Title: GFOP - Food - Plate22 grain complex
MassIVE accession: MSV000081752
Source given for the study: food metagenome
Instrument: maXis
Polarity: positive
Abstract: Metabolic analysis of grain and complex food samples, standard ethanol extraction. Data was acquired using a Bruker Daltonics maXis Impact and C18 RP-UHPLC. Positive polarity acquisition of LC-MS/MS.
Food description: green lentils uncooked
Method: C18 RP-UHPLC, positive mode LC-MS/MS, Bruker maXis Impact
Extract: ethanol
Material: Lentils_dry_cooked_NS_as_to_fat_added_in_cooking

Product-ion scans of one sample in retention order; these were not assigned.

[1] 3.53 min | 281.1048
# m/z	relative abundance
117.056	8
143.072	13
144.056	2
152.026	9
154.022	4
176.027	5
177.032	3
178.043	4
180.022	100
181.024	10
182.019	28
222.034	12
224.027	6

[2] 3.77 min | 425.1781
# m/z	relative abundance
161.129	6
179.143	3
203.054	6
425.178	100

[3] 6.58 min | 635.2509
# m/z	relative abundance
212.166	6
455.182	14
455.697	7
473.099	5
473.199	100
474.207	14
635.253	12

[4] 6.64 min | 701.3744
# m/z	relative abundance
539.311	13
573.490	4
644.014	12
701.373	100

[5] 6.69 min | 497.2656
# m/z	relative abundance
81.071	5
95.087	4
109.101	4
120.966	34
123.114	6
137.134	4
164.009	21
184.076	6
195.004	4
263.234	3
337.206	11
337.274	100
338.277	15
359.257	7
377.261	4
417.173	3
457.231	43
458.233	5
473.196	29
474.202	8

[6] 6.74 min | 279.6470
# m/z	relative abundance
86.097	24
93.071	6
98.985	8
104.108	27
112.991	13
118.921	7
125.000	76
126.004	5
128.982	7
131.004	10
136.930	29
139.031	8
146.997	5
149.014	11
154.942	16
162.949	11
166.063	15
172.952	18
180.955	30
181.024	14
184.073	100
185.073	5
189.045	6
190.963	7
198.969	19
214.964	6
216.978	17
240.099	24

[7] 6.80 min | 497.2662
# m/z	relative abundance
120.968	12
184.079	7
195.002	14
337.275	23
338.277	5
377.266	11
439.225	12
457.231	100
458.234	22
473.206	17
474.203	6

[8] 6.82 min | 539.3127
# m/z	relative abundance
86.097	5
104.107	33
105.110	2
146.982	16
184.073	5
240.100	2
337.203	4
337.274	16
338.277	3
439.221	3
473.199	5
483.248	100
484.252	18
502.329	7
503.331	2
509.777	3
510.280	2
539.312	6

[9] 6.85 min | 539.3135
# m/z	relative abundance
86.098	4
104.107	36
105.110	2
146.982	19
184.074	5
337.203	4
337.275	19
338.277	3
439.222	4
473.198	8
483.249	100
484.252	18
502.330	7
503.334	3
509.771	2
510.282	2
539.315	4

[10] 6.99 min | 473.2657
# m/z	relative abundance
120.966	10
195.003	13
313.274	47
314.275	7
353.264	10
415.226	11
416.221	3
433.233	100
434.232	15
449.202	9

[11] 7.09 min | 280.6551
# m/z	relative abundance
86.098	30
98.985	14
104.108	24
110.975	9
112.991	18
118.920	17
125.000	95
128.986	7
131.003	11
135.925	5
136.931	30
139.031	11
147.000	6
149.016	7
150.038	14
154.941	36
162.948	16
166.064	18
172.953	20
180.956	36
181.028	16
184.073	100
190.963	10
196.954	7
198.968	25
216.979	34
240.029	10
240.100	34

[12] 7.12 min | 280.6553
# m/z	relative abundance
86.095	9
104.108	22
112.991	14
118.919	10
125.000	100
128.987	11
131.001	22
136.931	52
139.028	13
149.014	14
154.942	46
172.952	36
180.959	14
181.024	18
184.073	77
185.075	10
190.961	18
198.968	29
216.981	33
240.098	26
